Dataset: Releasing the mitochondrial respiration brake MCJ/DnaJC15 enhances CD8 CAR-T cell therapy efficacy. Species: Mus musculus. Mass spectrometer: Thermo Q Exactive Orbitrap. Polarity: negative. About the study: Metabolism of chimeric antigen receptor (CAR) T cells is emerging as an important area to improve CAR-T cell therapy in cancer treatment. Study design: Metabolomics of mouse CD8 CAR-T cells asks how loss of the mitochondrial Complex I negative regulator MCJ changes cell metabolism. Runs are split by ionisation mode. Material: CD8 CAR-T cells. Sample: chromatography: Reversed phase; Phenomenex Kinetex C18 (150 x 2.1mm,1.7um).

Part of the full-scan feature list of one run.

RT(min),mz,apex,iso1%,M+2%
0.23,127.001,5.5e5,-,-
0.23,75.009,2.5e5,-,-
0.23,98.025,2.3e5,-,-
0.23,115.051,1.2e5,-,-
0.25,120.032,1.2e5,-,-
0.25,74.025,1.8e5,-,-
0.26,75.009,2.2e5,-,-
0.27,120.032,1.2e5,-,-
0.29,187.010,1.3e5,-,-
0.29,89.024,1.2e5,-,-
0.29,83.025,5.1e5,-,-
0.30,127.001,5.3e5,-,-
0.30,74.025,1.7e5,-,-
0.30,115.051,1.2e5,-,-
0.31,112.986,2.5e5,-,-
0.31,84.991,1.1e5,-,-
0.32,78.919,2.9e5,-,-
0.33,174.956,6.1e4,-,-
0.33,165.020,2.3e5,-,-
0.34,120.032,1.2e5,-,-
0.34,109.041,6.8e4,-,-
0.35,74.025,1.7e5,-,-
0.35,201.026,1.6e5,-,-
0.35,194.906,1.5e5,-,-
0.35,121.030,1.1e5,-,-
0.36,127.001,5.2e5,-,-
0.37,187.010,1.2e5,-,-
0.38,109.041,6.2e4,-,-
0.38,75.009,2.4e5,-,-
0.38,120.032,1.2e5,-,-
0.39,86.025,1.1e5,-,-
0.40,194.906,1.3e5,-,-
0.40,174.956,5.9e4,-,-
0.40,80.917,2.8e5,-,-
0.42,98.025,1.9e5,-,-
0.42,187.010,1.2e5,-,-
0.43,121.030,1.1e5,-,-
0.44,127.001,5.3e5,-,-
0.44,115.051,1.2e5,5,-
0.45,78.919,2.8e5,-,-
0.46,96.970,2.3e5,-,-
0.46,194.906,1.4e5,-,-
0.46,117.929,1.0e5,-,-
0.47,115.051,1.3e5,-,-
0.47,86.025,1.1e5,-,-
0.47,188.972,2.9e5,-,-
0.47,112.986,2.6e5,3,-
0.48,127.001,5.3e5,-,-
0.48,98.025,2.3e5,-,-
0.48,74.025,1.9e5,-,-
0.50,127.001,5.0e5,-,-
0.51,194.906,1.3e5,-,-
0.52,127.001,5.4e5,-,-
0.52,115.051,1.1e5,-,-
0.52,236.971,7.7e4,-,-
0.52,220.960,5.5e4,-,-
0.52,74.025,1.7e5,-,-
0.52,234.976,1.9e5,-,-
0.52,235.974,1.8e5,-,-
0.53,221.958,7.6e4,-,-
0.54,177.968,8.0e4,-,-
0.54,109.041,7.3e4,-,-
0.55,74.025,1.7e5,-,-
0.56,146.046,4.1e5,-,-
0.56,92.928,4.0e5,-,-
0.56,136.892,3.2e5,-,-
0.56,119.947,8.2e4,-,-
0.56,96.970,5.2e5,-,-
0.56,192.959,5.6e4,-,-
0.56,80.917,3.2e5,-,-
0.56,103.004,2.2e5,-,-
0.56,132.900,1.3e5,-,-
0.56,168.914,9.9e4,-,-
0.56,178.943,9.6e4,-,-
0.56,137.892,9.4e4,-,-
0.57,135.895,2.7e5,-,-
0.57,180.860,2.0e5,-,-
0.57,148.864,1.7e5,-,-
0.57,150.890,1.5e5,-,-
0.57,177.860,1.3e5,-,-
0.57,174.861,1.2e5,-,-
0.57,266.804,1.1e5,-,-
0.57,98.967,9.7e4,-,-
0.57,182.862,7.9e4,-,-
0.57,152.872,7.5e4,-,-
0.57,225.986,7.2e4,-,-
0.57,182.857,5.9e4,-,-
0.57,219.087,5.8e4,-,-
0.57,268.801,1.8e5,-,-
0.57,76.988,1.4e5,-,-
0.57,178.859,1.4e5,-,-
0.57,210.842,7.0e4,-,-
0.57,170.911,6.5e4,-,-
0.58,144.870,4.6e5,-,-
0.58,238.940,6.3e4,-,-
0.58,447.063,5.8e4,-,-
0.58,96.922,2.4e5,-,-
0.58,176.859,6.4e4,-,-
0.59,204.004,3.5e5,-,-
0.59,208.935,1.8e5,-,-
0.59,223.927,1.5e5,-,-
0.59,148.050,1.1e5,-,-
0.59,219.969,8.7e4,-,-
0.59,179.860,7.4e4,-,-
0.59,233.078,7.1e4,-,-
0.59,237.942,6.7e4,-,-
0.59,225.922,6.2e4,-,-
0.59,306.077,5.1e5,12,6
0.59,102.056,3.5e5,-,-
0.59,132.946,1.7e5,-,-
0.59,333.059,1.6e5,-,-
0.59,206.002,1.2e5,-,-
0.59,110.976,8.6e4,-,-
0.59,174.840,7.9e4,-,-
0.59,189.052,7.6e4,-,-
0.59,171.911,6.1e4,-,-
0.59,99.926,6.0e4,-,-
0.60,148.864,2.6e5,-,-
0.60,141.031,8.9e4,-,-
0.60,154.869,6.5e4,-,-
0.60,125.036,6.1e4,-,-
0.60,80.002,5.7e4,-,-
0.60,90.992,5.3e4,-,-
0.60,217.083,5.3e4,-,-
0.60,258.038,6.2e4,-,-
0.61,80.917,3.7e5,-,-
0.61,88.040,2.2e5,-,-
0.61,171.041,1.3e5,-,-
0.61,203.067,5.5e4,-,-
0.61,147.049,6.0e5,-,-
0.61,245.043,1.7e5,-,-
0.61,172.843,6.9e4,-,-
0.61,840.002,5.8e4,-,-
0.61,210.972,5.7e4,-,-
0.61,160.062,5.4e4,-,-
0.61,783.006,5.3e4,-,-
0.61,259.022,1.6e5,-,-
0.61,445.053,1.4e5,-,-
0.61,100.934,1.2e5,-,-
0.61,115.004,1.0e5,-,-
0.61,836.008,9.3e4,85,109
0.62,324.094,5.5e5,12,-
0.62,142.973,2.9e5,-,-
0.62,565.048,1.0e5,-,-
0.62,184.986,9.1e4,-,-
0.62,329.483,6.2e4,-,-
0.62,330.481,6.1e4,-,-
0.62,301.983,6.0e4,-,-
0.62,696.664,6.0e4,-,-
0.62,695.333,5.8e4,-,-
0.62,693.336,5.8e4,-,-
0.62,150.861,5.2e4,-,-
0.62,135.030,3.9e5,-,-
0.62,140.976,3.3e5,-,-
0.62,70.946,3.2e5,-,-
0.62,174.956,3.0e5,-,-
0.62,195.976,2.6e5,-,-
0.62,72.943,2.2e5,-,-
0.62,87.973,1.8e5,-,-
0.62,193.979,1.5e5,-,-
0.62,197.973,1.2e5,-,-
0.62,89.970,1.2e5,-,-
0.62,694.002,1.0e5,-,-
0.62,836.675,8.2e4,96,-
0.62,125.946,7.8e4,-,-
0.62,694.667,7.3e4,-,-
0.62,695.998,7.1e4,-,-
0.62,248.979,6.9e4,-,-
0.62,189.976,6.7e4,-,-
0.62,785.003,5.9e4,-,-
0.62,462.989,5.9e4,-,-
0.62,784.338,5.6e4,-,-
0.62,303.980,5.2e4,-,-
0.63,168.832,6.2e5,-,-
0.63,239.017,6.2e5,-,-
0.63,315.042,4.4e5,-,-
0.63,203.992,9.6e4,-,-
0.63,551.645,6.6e4,-,-
0.63,170.832,5.2e4,-,-
0.63,166.837,5.6e5,-,-
0.63,195.811,4.6e5,-,-
0.63,80.975,3.7e5,-,-
0.63,308.099,3.6e5,12,-
0.63,199.805,3.0e5,-,-
0.63,133.014,2.8e5,-,-
0.63,195.051,2.1e5,-,-
0.63,193.035,2.1e5,-,-
0.63,191.020,1.9e5,-,-
0.63,82.972,1.9e5,-,-
0.63,252.076,1.9e5,-,-
0.63,198.954,1.6e5,-,-
0.63,169.831,1.6e5,-,-
0.63,341.999,1.6e5,-,-
0.63,198.088,1.5e5,-,-
0.63,161.842,1.3e5,-,-
0.63,170.829,1.3e5,-,-
0.63,100.004,1.3e5,-,-
0.63,89.991,1.3e5,-,-
0.63,253.086,1.2e5,-,-
0.63,199.969,1.1e5,-,-
0.63,165.040,1.0e5,-,-
0.63,159.845,1.0e5,-,-
0.63,201.802,9.0e4,-,-
0.63,241.012,8.3e4,-,-
0.63,300.039,8.1e4,-,-
0.63,171.889,7.1e4,-,-
0.63,379.972,6.3e4,-,-
0.64,155.911,4.9e5,-,-
0.64,80.917,4.4e5,-,-
0.64,204.825,4.0e5,-,-
0.64,78.919,4.0e5,-,-
0.64,157.908,3.9e5,-,-
0.64,72.993,3.8e5,-,-
0.64,153.869,3.2e5,-,-
0.64,194.906,3.0e5,-,-
0.64,202.828,2.8e5,-,-
0.64,200.965,2.8e5,-,-
0.64,154.899,2.8e5,-,-
0.64,188.972,2.7e5,-,-
0.64,156.896,2.2e5,-,-
0.64,220.940,2.1e5,-,-
0.64,206.822,2.1e5,-,-
0.64,110.970,1.5e5,-,-
0.64,214.049,1.1e5,-,-
0.64,260.999,1.1e5,-,-
0.64,158.847,1.0e5,-,-
0.64,168.914,9.2e4,-,-
0.64,189.861,6.8e4,-,-
0.64,262.784,5.2e5,-,-
0.64,332.016,5.0e5,-,-
0.64,264.781,3.6e5,-,-
0.64,334.013,3.6e5,-,-
0.64,121.944,3.4e5,-,-
0.64,276.055,3.1e5,-,-
0.64,260.787,3.0e5,-,-
0.64,146.947,2.8e5,-,-
0.64,189.989,2.7e5,-,-
0.64,225.986,2.5e5,-,-
0.64,155.866,2.5e5,-,-
0.64,183.963,1.8e5,-,-
0.64,74.962,1.4e5,-,-
0.64,127.051,1.1e5,-,-
0.65,203.020,5.9e5,-,-
0.65,130.957,2.9e5,-,-
0.65,189.005,1.6e5,-,-
0.65,161.994,1.3e5,-,-
0.65,158.979,1.2e5,-,-
0.65,160.915,5.7e5,-,-
0.65,410.967,5.5e5,-,-
0.65,355.006,5.3e5,-,-
0.65,598.710,5.3e5,-,-
0.65,436.852,5.2e5,-,-
0.65,302.874,4.7e5,-,-
0.65,470.766,4.7e5,-,-
0.65,300.877,4.5e5,-,-
0.65,222.868,4.4e5,-,-
0.65,172.958,4.3e5,-,-
0.65,334.791,4.3e5,-,-
0.65,496.808,4.2e5,-,-
0.65,348.814,4.0e5,-,-
0.65,554.766,3.9e5,-,-
0.65,468.926,3.5e5,-,-
0.65,416.802,3.5e5,-,-
0.65,528.883,3.5e5,-,-
0.65,242.052,3.1e5,-,-
0.65,472.921,2.7e5,-,-
0.65,360.833,2.7e5,-,-
0.65,586.842,2.2e5,-,-
0.65,556.764,2.1e5,-,-
0.65,205.017,2.1e5,-,-
0.65,440.846,1.9e5,-,-
0.65,118.051,1.8e5,-,-
0.65,498.805,1.6e5,-,-
0.66,608.738,6.2e5,-,-
0.66,548.783,6.0e5,-,-
0.66,213.049,5.9e5,-,-
0.66,438.849,5.9e5,-,-
0.66,300.884,5.5e5,-,-
0.66,504.838,5.3e5,-,-
0.66,110.976,5.2e5,-,-
0.66,143.035,5.1e5,-,-
0.66,632.782,5.1e5,-,-
0.66,358.843,4.7e5,-,-
0.66,420.996,4.5e5,-,-
0.66,370.862,4.5e5,-,-
0.66,242.918,4.1e5,-,-
0.66,368.865,3.9e5,-,-
0.66,484.790,3.9e5,-,-
0.66,564.795,3.8e5,-,-
0.66,426.831,3.5e5,-,-
0.66,610.735,3.5e5,-,-
0.66,284.086,3.5e5,-,-
0.66,232.897,3.2e5,-,-
0.66,494.810,3.2e5,-,-
0.66,620.762,3.1e5,-,-
0.66,606.741,3.1e5,-,-
0.66,428.820,2.6e5,-,-
0.66,614.722,2.3e5,-,-
0.66,149.046,2.2e5,-,-
0.66,562.797,1.7e5,-,-
0.66,172.023,1.6e5,-,-
0.66,508.834,1.5e5,-,-
0.66,688.748,1.4e5,-,-
0.66,628.796,6.2e5,-,-
0.66,640.814,5.8e5,-,-
0.66,574.824,5.7e5,-,-
0.66,572.826,5.4e5,-,-
0.66,140.986,5.2e5,-,-
0.66,616.770,4.8e5,-,-
0.66,488.984,4.4e5,-,-
0.66,700.770,4.2e5,-,-
0.66,490.981,4.1e5,-,-
0.66,630.786,3.9e5,-,-
0.66,556.971,3.7e5,-,-
0.66,422.993,3.7e5,-,-
0.66,686.754,3.5e5,-,-
0.66,552.777,3.4e5,-,-
0.66,708.802,3.4e5,-,-
0.66,694.786,3.4e5,-,-
0.66,368.872,3.2e5,-,-
0.66,191.995,3.2e5,-,-
0.66,118.970,3.1e5,-,-
0.66,596.871,3.0e5,-,-
0.66,698.774,3.0e5,-,-
0.66,494.819,2.6e5,-,-
0.66,312.864,1.9e5,-,-
0.66,314.900,1.8e5,-,-
0.66,460.896,1.8e5,-,-
0.66,352.074,1.7e5,-,-
0.66,506.798,1.7e5,-,-
0.66,638.974,1.6e5,-,-
0.66,154.996,1.5e5,-,-
0.66,436.860,1.4e5,-,-
0.66,634.741,1.4e5,-,-
0.66,642.812,5.8e5,-,-
0.66,718.831,4.7e5,33,68
0.66,365.034,4.5e5,-,-
0.66,497.172,4.2e5,-,-
0.66,696.783,4.1e5,-,-
0.66,501.009,4.0e5,-,-
0.66,334.950,3.9e5,-,-
0.66,581.015,3.5e5,-,-
0.66,558.968,3.5e5,-,-
0.66,664.859,3.4e5,-,-
0.66,649.003,3.2e5,-,-
0.66,692.946,2.9e5,-,-
0.66,624.959,2.8e5,-,-
0.66,788.815,2.6e5,-,-
0.66,380.852,2.5e5,-,-
0.66,598.830,2.3e5,-,-
0.66,349.024,2.3e5,-,-
0.66,722.819,2.2e5,-,-
0.66,576.821,2.2e5,-,-
0.66,694.942,2.2e5,-,-
0.66,642.773,1.9e5,-,-
0.66,238.090,1.8e5,-,-
0.66,626.955,1.8e5,-,-
0.66,314.862,1.8e5,-,-
0.66,445.041,1.8e5,-,-
0.66,235.076,1.8e5,-,-
0.66,778.786,1.6e5,-,-
0.66,644.770,1.6e5,-,-
0.66,281.037,1.5e5,-,-
0.66,744.872,1.5e5,-,-
0.66,417.011,1.4e5,-,-
0.66,382.887,1.2e5,-,-
0.67,470.925,5.7e5,-,-
0.67,254.944,5.0e5,-,-
0.67,319.095,4.9e5,-,-
0.67,638.824,4.5e5,-,-
0.67,414.925,4.3e5,-,-
0.67,314.932,3.7e5,-,-
0.67,674.887,3.7e5,-,-
0.67,786.818,3.3e5,-,-
0.67,448.839,3.0e5,-,-
0.67,513.028,2.9e5,-,-
0.67,706.812,2.7e5,-,-
0.67,131.035,2.5e5,-,-
0.67,518.824,2.4e5,-,-
0.67,184.960,2.4e5,-,-
0.67,598.868,2.2e5,-,-
0.67,508.795,1.9e5,-,-
0.67,854.805,1.9e5,-,-
0.67,562.806,1.8e5,-,-
0.67,666.818,1.8e5,-,-
0.67,716.840,1.8e5,-,-
0.67,776.790,1.8e5,-,-
0.67,474.881,1.7e5,-,-
0.67,382.849,1.6e5,-,-
0.67,576.782,1.5e5,-,-
0.67,820.890,1.4e5,-,-
0.67,734.842,1.3e5,-,-
0.67,656.789,1.3e5,-,-
0.67,658.785,1.1e5,-,-
0.67,526.855,5.9e5,-,-
0.67,606.900,5.7e5,-,-
0.67,402.938,5.6e5,-,-
0.67,387.082,4.7e5,-,-
0.67,704.815,4.6e5,-,-
0.67,652.840,4.4e5,-,-
